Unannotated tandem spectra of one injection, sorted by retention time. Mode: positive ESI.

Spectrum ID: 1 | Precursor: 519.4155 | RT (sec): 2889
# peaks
281.0857,14.2
368.8117,26.0
393.3033,22.4
407.2531,25.5
421.3190,14.5
423.4528,12.9
434.2792,17.0
459.1434,45.0
473.3747,17.7
477.3540,12.4
496.2618,28.6
500.4755,14.5
501.3674,100.0
503.3925,31.5
504.2462,30.2
505.1860,52.3
513.2568,27.1
517.2753,10.9

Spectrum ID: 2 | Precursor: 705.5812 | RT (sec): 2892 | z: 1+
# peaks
184.0229,100.0
185.0152,29.1
186.0279,11.9
687.6399,16.7
705.5846,5.5

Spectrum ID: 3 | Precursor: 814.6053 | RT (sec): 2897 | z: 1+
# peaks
184.1178,17.2
382.2395,5.2
457.2410,4.3
500.3110,5.5
520.5078,6.8
558.1740,6.3
603.7257,6.6
631.5771,59.4
662.4326,8.6
666.5663,10.9
716.5764,29.1
717.6506,4.9
728.8135,4.5
755.5992,100.0
787.4075,8.3
796.6891,22.8
800.3588,8.5
805.1681,4.8

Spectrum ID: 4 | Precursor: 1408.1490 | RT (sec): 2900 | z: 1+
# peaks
703.6418,79.7
704.6220,100.0
705.6201,28.5
718.6353,4.4
886.7056,50.5
887.6970,77.1
888.6957,28.2

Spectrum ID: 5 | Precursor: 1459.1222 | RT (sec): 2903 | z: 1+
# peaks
703.6349,57.8
704.6226,15.9
756.5994,79.0
757.6047,23.5
770.6273,10.2
939.6598,100.0
940.7166,32.9

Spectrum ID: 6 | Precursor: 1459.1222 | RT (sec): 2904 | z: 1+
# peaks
685.7288,4.4
703.6188,59.6
756.5515,87.2
770.6833,9.0
938.5717,8.8
939.6543,100.0

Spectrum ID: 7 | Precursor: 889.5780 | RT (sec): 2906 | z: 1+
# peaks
521.3713,10.6
526.5098,4.0
594.5214,6.3
627.5144,4.5
629.5874,100.0
633.4049,4.9
661.6000,5.0
699.8879,4.9
705.4716,8.0
706.7073,8.6
761.7709,4.8
765.8093,7.9
801.3540,10.3
804.6667,11.2
830.8578,8.7
833.6163,7.5
853.8511,7.1
871.7615,53.3

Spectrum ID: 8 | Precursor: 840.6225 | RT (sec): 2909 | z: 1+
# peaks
184.0351,87.9
457.1504,11.7
472.4041,18.3
490.4040,13.9
525.4340,15.3
558.2362,23.3
627.6604,21.8
698.6689,15.7
703.6124,13.4
705.8207,19.0
742.7563,11.9
753.6760,10.6
756.7947,11.2
766.6721,41.5
781.6036,53.0
818.2839,15.4
822.6418,100.0
823.5643,27.8

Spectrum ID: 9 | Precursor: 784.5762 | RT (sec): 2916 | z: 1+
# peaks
184.0154,100.0
185.0922,24.1
186.0527,11.0
464.3510,8.0
725.4847,6.9
766.5739,6.4

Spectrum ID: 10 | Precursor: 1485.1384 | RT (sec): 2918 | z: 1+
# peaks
703.6533,46.5
781.6730,4.3
782.6331,78.4
796.7766,5.8
965.6293,100.0

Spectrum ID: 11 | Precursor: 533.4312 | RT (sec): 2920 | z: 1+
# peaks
289.3565,48.3
307.1318,73.4
515.3685,77.5
519.2720,15.0
528.1951,83.1
529.0857,100.0

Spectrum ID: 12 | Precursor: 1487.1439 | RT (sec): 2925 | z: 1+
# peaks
703.6555,35.8
704.6594,33.7
705.6462,7.4
782.6656,51.1
783.6534,63.1
784.6521,19.4
796.6921,4.9
797.7467,7.0
965.7045,53.5
966.7169,100.0
967.7246,27.1

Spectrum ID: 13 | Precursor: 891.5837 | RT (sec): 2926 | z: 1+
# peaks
527.4344,26.3
607.4432,22.4
627.9446,22.1
631.7129,39.0
692.5786,46.6
707.7372,22.6
790.6310,26.9
804.7122,68.3
806.7047,27.5
807.7642,25.9
828.6031,21.5
831.8094,37.8
832.6127,21.1
834.5392,26.5
835.5450,33.8
873.5214,100.0
874.5073,29.9
881.9967,37.8

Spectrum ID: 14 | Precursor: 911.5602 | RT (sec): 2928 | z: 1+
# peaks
282.9930,55.8
629.6402,27.9
651.6210,100.0
669.6384,6.5

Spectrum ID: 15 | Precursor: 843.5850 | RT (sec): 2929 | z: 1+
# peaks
324.1257,60.6
360.8926,26.3
517.1089,36.6
520.3069,31.4
521.3353,59.7
555.2920,29.3
659.6574,26.3
660.4126,90.9
661.4328,100.0
692.2827,32.8
724.4719,32.0
741.7141,51.4
783.6877,86.6
784.5381,84.8
787.6819,33.6
813.2467,44.5
821.0298,27.0
825.5768,34.6

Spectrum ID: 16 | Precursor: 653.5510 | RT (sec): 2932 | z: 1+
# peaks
171.0602,7.8
185.1032,7.9
201.1250,7.6
203.1182,11.5
215.1490,6.5
225.1018,6.1
239.0770,6.0
241.0962,8.0
255.1597,7.4
267.1779,13.5
295.2036,19.1
313.3023,7.4
341.2546,100.0
342.3584,6.6
351.2562,7.0
367.3724,6.6
369.3408,27.5
653.5557,93.1

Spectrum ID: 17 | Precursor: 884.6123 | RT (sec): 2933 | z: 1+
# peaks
184.0590,100.0
258.0643,53.0
283.0150,33.0
502.2960,36.1
577.8773,19.9
601.6831,26.9
602.6132,37.4
613.5671,25.0
624.6570,18.6
627.5634,63.0
699.5583,45.4
781.4590,25.4
783.6393,51.4
797.4008,55.0
802.6486,18.1
824.5494,40.3
866.7506,71.2
867.7831,35.4

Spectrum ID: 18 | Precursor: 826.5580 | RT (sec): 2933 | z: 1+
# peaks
104.1069,17.5
146.9816,4.0
184.0728,54.4
206.0548,7.5
305.9798,100.0
306.9807,42.3
468.1763,4.3
527.2515,10.6
528.2598,7.1
649.4736,9.8

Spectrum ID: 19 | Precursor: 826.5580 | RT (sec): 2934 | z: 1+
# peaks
306.0502,48.4
306.9417,15.4
506.7064,6.7
512.6520,6.7
525.3505,9.8
527.4147,7.1
566.0402,7.5
685.5145,12.1
707.5200,6.5
708.7021,11.4
724.6650,17.9
766.5936,31.5
767.4675,24.8
770.6237,6.7
790.4114,10.2
808.4836,91.8
809.3440,13.6
826.5555,100.0

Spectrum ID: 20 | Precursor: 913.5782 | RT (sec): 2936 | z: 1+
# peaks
184.0731,30.1
271.2416,5.8
283.0186,100.0
284.0220,28.0
285.0225,18.5
295.2424,7.2
313.2526,15.4
341.3050,26.0
369.2778,18.0
630.5446,4.2
631.5521,15.7
653.5447,14.0

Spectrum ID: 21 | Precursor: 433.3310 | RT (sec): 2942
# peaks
98.9842,100.0
149.0231,4.5
208.9527,22.3
210.9497,31.7
320.9186,6.0

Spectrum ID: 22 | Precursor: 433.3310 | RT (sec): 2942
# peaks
127.0950,12.7
141.0526,9.2
210.8900,11.3
281.1585,8.4
283.2961,5.5
307.1176,21.1
315.1686,12.8
320.9496,100.0
322.9504,63.3
345.0817,60.3
362.3396,20.0
370.3801,38.7
371.2918,21.0
415.4343,20.7
420.1674,18.7

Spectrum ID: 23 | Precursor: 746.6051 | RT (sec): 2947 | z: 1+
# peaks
183.9933,100.0
184.9977,11.7
621.5084,10.2
622.5469,17.5
746.6111,8.8

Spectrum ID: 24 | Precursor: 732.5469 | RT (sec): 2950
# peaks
184.0171,100.0
185.0983,14.1
472.0594,11.2
520.5846,8.3
702.2703,14.7
703.5356,6.2
714.3384,5.5
723.2083,13.6

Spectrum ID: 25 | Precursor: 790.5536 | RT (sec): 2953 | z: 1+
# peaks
183.9949,70.5
604.6780,4.8
605.5861,51.0
607.5613,7.4
649.6003,40.7
692.5071,27.5
731.4958,48.0
747.6097,10.8
772.6249,100.0

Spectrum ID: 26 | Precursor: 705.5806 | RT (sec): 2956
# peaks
184.0731,100.0
185.0768,26.2
186.0775,11.9

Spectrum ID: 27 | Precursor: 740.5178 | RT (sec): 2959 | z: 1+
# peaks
183.9994,17.8
557.4780,6.0
598.8966,5.6
599.5240,100.0
681.4948,41.6

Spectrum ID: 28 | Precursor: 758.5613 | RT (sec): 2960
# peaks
184.0130,100.0
185.0222,19.3
186.1865,4.1
699.5864,51.9
715.8839,5.5
740.3717,7.5
758.5521,41.7

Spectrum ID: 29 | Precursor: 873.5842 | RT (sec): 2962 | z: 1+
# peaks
282.9722,47.9
283.9854,11.6
285.0461,7.9
453.2148,4.1
505.2106,9.5
587.4113,12.7
589.5476,17.0
590.6791,18.7
591.6719,100.0
613.6187,66.4
631.6634,7.6
649.5507,5.1
688.4895,14.1
729.7325,4.6
738.3479,7.9
786.4749,36.7
787.6671,8.3
855.6205,31.1

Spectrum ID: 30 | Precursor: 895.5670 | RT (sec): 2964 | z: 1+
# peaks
282.9987,39.2
613.5983,100.0
635.5811,83.2
653.6056,13.9

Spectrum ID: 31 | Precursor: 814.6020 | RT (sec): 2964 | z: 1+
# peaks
183.9731,100.0
195.0078,9.4
475.3510,10.5
503.6561,14.1
516.2950,17.9
558.7963,10.4
631.4811,28.5
673.6245,23.9
714.6703,10.4
716.6105,64.0
717.4694,10.1
729.6202,41.9
730.2755,10.2
755.4684,94.1
771.6979,23.4
784.3250,16.8
796.7451,70.6
797.4900,24.4

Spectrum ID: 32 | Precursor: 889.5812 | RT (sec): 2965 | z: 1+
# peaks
146.9817,27.5
184.0730,18.0
470.2797,6.1
471.2796,3.2
497.3037,5.5
498.3105,7.1
499.3143,7.1
599.5034,7.2
621.4845,19.8
631.3305,3.1
632.3311,11.1
633.3345,12.1
660.3624,16.0
661.3656,26.4
725.5108,4.7
726.5200,13.1
727.5237,40.9
889.5745,100.0

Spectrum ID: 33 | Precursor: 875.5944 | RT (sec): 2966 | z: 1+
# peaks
120.9662,13.8
146.9816,7.8
184.0731,92.5
185.0754,13.5
222.0133,100.0
223.9731,6.8
283.0194,10.1
284.0211,7.1
309.1581,7.0
474.6760,6.8
487.2791,20.6
509.2566,11.7
511.2750,6.9
615.5753,7.7
654.5555,8.3
676.5352,9.5
690.4575,39.3
788.4078,13.8

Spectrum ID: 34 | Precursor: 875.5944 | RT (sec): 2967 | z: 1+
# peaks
221.9236,13.4
269.2449,13.0
283.0205,14.1
493.4872,13.8
593.2460,50.7
603.4497,24.8
605.5469,16.5
611.7754,13.7
645.7351,14.7
676.6945,22.5
690.7314,35.2
692.4961,22.0
729.8105,17.3
788.5936,100.0
816.6312,60.0
829.2498,17.9
839.3542,17.3
849.4532,26.6

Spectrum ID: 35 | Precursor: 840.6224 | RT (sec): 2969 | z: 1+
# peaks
184.0347,100.0
207.0999,11.0
269.2237,10.6
306.1854,10.8
521.3125,12.9
525.4539,17.1
574.3791,12.7
626.5052,12.8
654.6460,11.7
655.6393,18.1
739.6941,14.9
755.6523,19.4
759.0139,13.1
766.4598,16.8
781.5979,91.0
782.5747,15.6
822.6313,92.1
834.6573,24.6

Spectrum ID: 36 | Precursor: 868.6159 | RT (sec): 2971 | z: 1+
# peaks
120.9661,6.0
146.9813,6.6
184.0728,100.0
207.9978,25.2
305.9818,6.6
446.7968,4.2
661.6047,5.7
685.4236,21.6

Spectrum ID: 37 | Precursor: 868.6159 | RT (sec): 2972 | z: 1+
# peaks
305.9973,20.2
501.4638,32.3
503.3556,32.5
566.9508,18.4
584.2347,76.7
588.3672,22.8
626.5186,19.4
660.8555,34.9
681.8651,15.8
683.4860,27.8
685.5294,100.0
768.6353,21.5
809.5538,77.7
815.9688,15.9
820.0389,17.7
824.5231,39.1
850.2997,74.8
851.6173,38.7

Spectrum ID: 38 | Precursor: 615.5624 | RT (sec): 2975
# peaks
189.1353,18.2
203.1409,51.8
204.1816,32.4
254.3133,17.7
269.2304,77.2
270.2700,94.4
271.2648,37.3
287.2496,20.9
288.2404,23.6
289.2544,46.0
307.3174,84.0
327.3521,29.5
341.4012,37.1
347.3429,30.3
383.2996,23.3
597.5729,100.0
598.5912,35.7
606.7195,29.2

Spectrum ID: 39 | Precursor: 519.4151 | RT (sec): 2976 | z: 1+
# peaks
133.8633,14.1
282.9489,16.0
396.4320,38.9
413.2839,29.2
474.4598,14.2
501.7171,100.0
503.2500,33.6
504.3308,22.8
511.1678,36.5
513.4166,28.0

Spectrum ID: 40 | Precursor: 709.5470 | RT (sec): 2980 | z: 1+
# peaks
184.0730,100.0
185.0768,37.3
186.0774,30.9
187.0814,4.2

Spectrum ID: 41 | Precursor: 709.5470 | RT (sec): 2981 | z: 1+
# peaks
183.9915,100.0
185.0005,43.9
186.0155,43.3
187.0165,4.4
691.5309,5.2

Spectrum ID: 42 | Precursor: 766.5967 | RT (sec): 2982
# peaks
95.0857,4.2
146.9816,47.0
184.0729,100.0
185.0764,6.2
327.1538,4.3
561.4853,13.7
583.4751,19.1
668.4590,32.4
766.5878,8.8

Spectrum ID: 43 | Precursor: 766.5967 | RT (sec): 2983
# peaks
183.9887,7.5
583.6063,19.7
623.5436,4.6
624.7039,7.8
625.5565,53.2
668.5522,42.9
707.4927,100.0
749.5355,4.1

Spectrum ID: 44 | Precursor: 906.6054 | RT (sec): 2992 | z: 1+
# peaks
385.9720,14.4
502.5649,25.2
599.9364,16.9
603.7642,14.0
626.4841,28.9
628.4407,12.3
656.6429,14.9
723.5934,11.8
744.5531,47.3
821.5120,21.4
846.6516,59.1
847.6896,82.2
848.8762,22.1
849.8446,14.4
850.5287,15.1
875.1216,11.9
888.7590,100.0
889.6328,19.8

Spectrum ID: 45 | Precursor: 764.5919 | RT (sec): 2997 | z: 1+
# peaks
184.0729,100.0
337.2730,4.2
339.2889,9.0
623.5022,17.1
666.4581,20.7

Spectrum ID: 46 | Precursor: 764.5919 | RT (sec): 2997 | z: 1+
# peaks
184.0077,7.0
579.5742,8.5
623.5405,100.0
666.4749,22.6
706.5532,44.8

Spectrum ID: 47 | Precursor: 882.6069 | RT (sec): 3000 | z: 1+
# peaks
184.0299,35.5
296.1683,17.1
305.9451,13.8
329.1532,17.1
427.2561,17.0
485.2642,21.6
520.8318,14.6
570.9186,19.2
582.4938,26.9
614.4245,13.8
699.5253,23.9
716.3440,17.4
795.6887,100.0
822.5088,41.4
824.1875,18.5
854.3135,19.0
864.8687,77.6
867.6974,14.5

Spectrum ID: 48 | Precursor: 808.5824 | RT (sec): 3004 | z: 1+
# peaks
183.9790,100.0
185.0255,8.1
525.4026,7.0
749.5702,8.5
790.7783,4.5

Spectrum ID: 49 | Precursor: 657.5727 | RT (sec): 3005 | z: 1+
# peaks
145.0713,29.1
159.0372,22.1
203.0939,37.1
204.0754,39.4
216.1152,19.8
268.2372,24.2
299.2651,26.4
316.2993,32.4
341.3059,26.1
342.3472,80.8
343.3130,51.1
371.3578,55.0
372.3039,100.0
373.3374,95.0
565.4842,26.1
583.6204,37.0
601.7000,21.4
639.4554,48.0

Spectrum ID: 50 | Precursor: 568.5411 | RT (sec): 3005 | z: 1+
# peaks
255.2610,8.3
381.2403,8.0
428.1106,21.9
474.8088,8.7
502.5884,4.9
507.4355,5.3
508.3782,22.2
511.2609,4.4
513.3086,100.0
550.6166,38.4
551.5374,5.4
564.2300,10.6

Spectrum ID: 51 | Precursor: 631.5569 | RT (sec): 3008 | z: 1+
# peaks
265.2590,4.0
271.2658,4.7
272.2659,6.9
293.3005,6.1
341.2830,62.7
342.2643,100.0
343.2490,71.4

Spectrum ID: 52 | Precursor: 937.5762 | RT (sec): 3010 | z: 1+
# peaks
282.9781,33.6
655.6348,17.5
677.5652,100.0
695.5938,5.2

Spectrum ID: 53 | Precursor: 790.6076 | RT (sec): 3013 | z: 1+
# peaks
183.9806,100.0
185.0010,10.7
186.1095,4.3
450.3886,4.5
584.6187,6.0
603.8246,5.7
604.7657,14.0
605.5953,77.0
607.4709,8.9
649.6628,80.6
692.5776,39.8
693.6464,4.8
731.5116,42.4
772.2935,7.7
772.9578,17.1
773.6226,5.7

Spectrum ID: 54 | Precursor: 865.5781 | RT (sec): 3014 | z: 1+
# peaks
415.0273,18.8
429.7851,24.2
479.4614,21.7
573.2564,16.0
574.2994,15.2
584.3898,28.2
592.1550,29.1
606.6193,11.8
683.6495,34.6
728.6991,32.9
768.5444,19.8
778.6492,12.7
807.5883,14.1
808.9764,11.5
830.6278,12.3
847.7430,14.9
848.6075,100.0
849.4935,12.3

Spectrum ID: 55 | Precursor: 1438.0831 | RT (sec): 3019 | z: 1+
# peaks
705.6539,12.8
706.6122,78.2
720.6998,7.7
732.6042,100.0
733.6086,10.2
746.7109,12.1
889.6588,4.9
915.6483,20.2
916.6931,9.7
1379.0533,5.0

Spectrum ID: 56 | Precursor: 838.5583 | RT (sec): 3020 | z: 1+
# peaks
184.1170,35.7
510.6101,56.2
527.2889,36.9
554.3085,70.9
576.7570,55.9
582.3329,22.6
655.4071,68.9
695.8966,30.1
721.3715,35.4
740.9767,20.3
750.2151,19.2
779.4595,29.4
780.5142,24.0
792.6473,25.6
803.7529,27.3
819.8999,26.1
820.5653,100.0
830.1338,30.3

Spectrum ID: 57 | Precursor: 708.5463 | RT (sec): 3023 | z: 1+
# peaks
124.9998,5.3
184.0731,100.0
185.0767,26.6
186.0774,13.2

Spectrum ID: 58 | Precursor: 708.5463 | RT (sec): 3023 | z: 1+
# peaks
184.0285,100.0
184.9975,33.1
186.0018,16.7

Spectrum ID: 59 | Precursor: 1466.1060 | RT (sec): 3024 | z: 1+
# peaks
732.6157,83.3
733.5803,100.0
734.5613,22.2
746.6111,13.7
747.6299,15.0
916.6578,6.5
1406.0953,4.4

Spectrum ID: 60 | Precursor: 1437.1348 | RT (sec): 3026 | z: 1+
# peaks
704.8038,7.8
705.6393,61.5
719.6941,5.4
732.6058,100.0
733.6842,7.2
746.7102,7.7
915.6431,99.7
916.6542,10.9

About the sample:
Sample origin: Homo sapiens
Instrument: LTQ Orbitrap Velos
Extract: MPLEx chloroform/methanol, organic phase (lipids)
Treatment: pandemic H1N1 influenza virus (Cal04)
Material: cultured lung cells, lipid extract
Time: 7 h
Method: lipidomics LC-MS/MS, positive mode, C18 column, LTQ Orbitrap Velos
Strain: Calu-3
Title: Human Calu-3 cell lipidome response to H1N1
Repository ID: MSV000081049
